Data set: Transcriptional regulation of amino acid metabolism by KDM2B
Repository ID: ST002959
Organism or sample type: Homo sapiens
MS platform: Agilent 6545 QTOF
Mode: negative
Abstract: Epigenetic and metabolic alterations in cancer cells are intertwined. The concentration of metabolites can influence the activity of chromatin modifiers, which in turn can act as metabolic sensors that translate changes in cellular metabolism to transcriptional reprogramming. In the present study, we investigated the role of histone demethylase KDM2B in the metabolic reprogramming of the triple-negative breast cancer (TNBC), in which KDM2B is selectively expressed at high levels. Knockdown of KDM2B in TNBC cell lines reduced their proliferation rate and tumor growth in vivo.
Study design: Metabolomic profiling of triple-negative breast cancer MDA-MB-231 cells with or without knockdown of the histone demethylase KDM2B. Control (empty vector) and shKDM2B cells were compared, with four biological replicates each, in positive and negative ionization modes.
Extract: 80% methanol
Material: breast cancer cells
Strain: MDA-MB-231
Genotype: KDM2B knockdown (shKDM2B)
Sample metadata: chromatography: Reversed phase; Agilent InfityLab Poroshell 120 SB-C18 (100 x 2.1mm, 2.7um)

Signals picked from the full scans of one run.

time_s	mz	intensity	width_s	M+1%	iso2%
5	233.154	4.7e4	10	23	-
13	174.045	5.6e4	5	-	-
24	207.836	8.0e4	49	-	-
37	151.060	3.7e4	43	-	-
50	190.928	1.3e5	52	-	-
55	207.931	6.8e4	11	-	-
56	206.972	1.3e5	3	-	-
56	409.267	5.9e4	7	-	-
57	178.977	2.5e5	3	-	-
57	644.275	2.5e5	7	27	8
57	352.209	1.7e5	6	15	-
57	626.265	1.5e5	5	21	-
57	174.045	8.0e4	45	-	-
57	342.180	6.5e4	5	15	31
57	634.246	5.5e4	5	25	33
57	222.984	4.3e4	5	-	-
57	658.290	3.7e4	5	30	-
58	166.923	1.7e5	5	-	-
58	138.920	1.4e5	5	14	67
59	117.018	8.7e4	6	-	-
59	163.041	5.6e4	7	-	-
59	294.886	3.8e4	3	-	-
60	278.907	2.3e5	4	19	53
60	146.960	2.0e5	5	-	-
60	120.953	1.8e5	3	11	39
60	189.989	1.1e5	4	-	-
60	392.887	9.8e4	3	-	-
60	186.973	7.2e4	4	-	-
60	172.993	6.9e4	3	-	-
60	332.980	6.3e4	3	-	-
60	207.031	5.6e4	2	-	-
60	426.883	5.5e4	3	-	-
60	210.949	4.4e4	4	-	-
60	348.958	4.0e4	3	-	-
60	215.868	3.9e4	5	-	-
60	225.897	3.7e4	5	-	-
60	191.945	3.6e4	5	-	-
60	304.915	2.5e5	4	-	-
60	102.987	2.4e5	3	-	-
60	516.898	2.1e5	3	45	49
60	418.895	1.9e5	3	-	-
60	244.963	1.7e5	3	26	32
60	234.977	1.7e5	5	-	-
60	312.903	1.4e5	3	14	69
60	302.969	1.4e5	3	27	-
60	154.932	1.4e5	4	-	-
60	249.010	1.2e5	3	8	18
60	376.910	1.1e5	3	39	52
60	178.948	1.1e5	3	-	-
60	256.964	1.0e5	3	24	-
60	276.954	9.3e4	4	-	-
60	501.921	8.6e4	2	-	-
60	532.875	8.3e4	3	34	29
60	318.946	8.1e4	4	20	-
60	180.861	7.9e4	3	-	-
60	472.924	7.8e4	3	45	55
60	156.928	7.8e4	3	-	-
60	502.918	6.6e4	3	42	-
60	252.901	5.7e4	4	27	80
60	266.925	5.7e4	3	-	-
60	322.941	5.5e4	4	36	37
60	390.934	5.2e4	3	-	-
60	394.884	4.9e4	3	-	-
60	328.880	4.7e4	4	-	-
60	110.941	4.5e4	2	-	-
60	176.825	3.8e4	4	-	-
60	307.137	3.5e4	2	-	-
60	420.185	3.3e4	4	-	-
61	198.922	1.6e5	2	-	-
61	136.871	1.0e5	2	-	-
61	200.919	8.8e4	5	-	-
61	134.874	8.3e4	3	-	-
61	202.918	5.5e4	3	-	-
61	597.152	5.1e4	2	-	-
61	538.886	1.7e5	4	-	-
61	606.876	1.4e5	4	-	-
62	612.897	3.1e5	2	-	-
62	392.952	2.1e5	3	-	-
62	324.964	2.0e5	2	-	-
62	129.974	6.8e4	3	-	-
62	760.836	4.2e4	3	-	-
63	650.867	3.2e5	3	29	-
63	718.855	2.6e5	3	-	-
63	374.907	2.3e5	3	-	-
63	308.982	2.3e5	3	-	-
63	906.841	2.3e5	3	-	-
63	442.894	1.8e5	3	-	-
63	636.890	1.5e5	3	-	-
63	646.859	1.2e5	5	-	-
63	744.861	7.9e4	2	-	-
63	838.853	3.3e5	3	37	-
63	789.852	2.3e5	3	-	-
63	645.888	2.2e5	3	47	-
63	823.847	2.1e5	3	-	-
63	925.829	2.0e5	3	-	-
63	578.870	1.9e5	3	-	-
63	816.357	1.8e5	3	69	-
63	748.371	1.8e5	3	-	-
63	974.825	1.8e5	3	-	-
63	444.957	1.7e5	3	-	-
63	512.944	1.7e5	3	-	-
63	653.878	1.6e5	2	-	-
63	611.894	1.2e5	3	-	-
63	714.845	1.1e5	4	-	-
63	855.832	9.9e4	3	-	-
63	722.364	9.6e4	3	-	-
64	754.884	3.0e5	2	-	-
64	883.845	3.0e5	3	-	-
64	755.859	2.6e5	3	-	-
64	827.858	2.0e5	2	-	-
64	705.884	1.9e5	2	-	-
64	891.831	1.8e5	3	-	-
64	714.377	1.7e5	3	-	-
64	835.841	1.4e5	2	-	-
64	1042.817	1.2e5	3	-	-
64	869.836	1.1e5	2	-	-
64	637.898	1.1e5	2	-	-
64	688.370	1.1e5	2	-	-
64	971.818	9.9e4	2	-	-
64	810.839	9.0e4	3	-	-
64	824.347	7.2e4	3	-	-
65	761.843	2.5e5	2	-	-
65	895.843	1.5e5	4	-	-
66	406.876	3.3e5	2	-	-
66	128.958	1.9e5	4	-	-
68	118.929	1.4e5	2	-	-
68	563.626	2.1e5	2	-	-
68	447.710	2.0e5	2	-	-
68	535.646	1.7e5	5	-	-
69	505.667	1.5e5	5	-	-
71	379.742	3.3e5	5	-	-
71	553.610	3.3e5	5	-	-
71	686.538	3.0e5	3	-	-
71	380.741	3.0e5	5	-	-
71	582.620	2.8e5	5	-	-
71	488.663	2.8e5	4	-	-
71	600.592	2.7e5	5	-	-
71	605.578	2.7e5	3	-	-
71	806.449	2.7e5	2	-	-
71	692.485	2.4e5	3	-	-
71	426.714	2.3e5	6	-	-
71	554.609	2.3e5	4	-	-
71	670.525	2.2e5	3	-	-
71	534.647	2.1e5	3	-	-
71	836.420	2.1e5	3	-	-
71	777.457	2.0e5	3	-	-
71	673.553	2.0e5	5	-	-
71	138.920	1.9e5	3	-	-
71	492.655	1.9e5	4	-	-
71	583.587	1.9e5	4	-	-
71	818.453	1.7e5	5	-	-
71	424.719	1.7e5	5	-	-
71	366.760	1.4e5	4	-	-
71	727.484	1.3e5	4	-	-
71	664.541	1.3e5	3	-	-
71	785.443	1.2e5	3	-	-
71	491.657	1.0e5	5	-	-
71	308.802	1.0e5	6	-	-
72	718.502	3.2e5	3	-	-
72	581.591	2.9e5	4	-	-
72	674.509	2.9e5	3	-	-
72	634.525	2.8e5	4	-	-
72	720.499	2.8e5	5	65	-
72	631.562	2.8e5	3	-	-
72	684.543	2.8e5	4	-	-
72	694.480	2.7e5	4	-	-
72	682.497	2.6e5	3	-	-
72	168.856	2.5e5	5	-	-
72	611.568	2.4e5	3	-	-
72	800.416	2.3e5	3	-	-
72	550.615	2.1e5	3	-	-
72	633.559	2.0e5	3	-	-
72	749.475	2.0e5	3	-	-
72	495.650	1.9e5	5	-	-
72	638.609	1.9e5	5	-	-
72	609.571	1.9e5	4	-	-
72	691.517	1.8e5	3	-	-
72	822.444	1.8e5	5	-	-
72	473.654	1.7e5	4	-	-
72	698.565	1.6e5	3	-	-
72	778.457	1.6e5	3	-	-
72	675.551	1.6e5	3	-	-
72	728.484	1.6e5	3	-	-
72	356.777	1.4e5	4	-	-
72	639.549	1.3e5	4	-	-
72	479.666	1.2e5	3	-	-
72	716.508	1.2e5	5	-	-
72	789.469	7.7e4	4	-	-
72	368.750	3.4e5	4	-	-
72	580.560	3.3e5	4	-	-
72	589.572	3.0e5	3	-	-
72	820.449	2.9e5	5	-	-
72	647.530	2.9e5	3	-	-
72	370.747	2.9e5	3	-	-
72	552.612	2.9e5	4	-	-
72	551.612	2.8e5	3	-	-
72	615.595	2.8e5	4	-	-
72	762.488	2.8e5	3	-	-
72	451.867	2.8e5	3	-	-
72	814.391	2.6e5	3	-	-
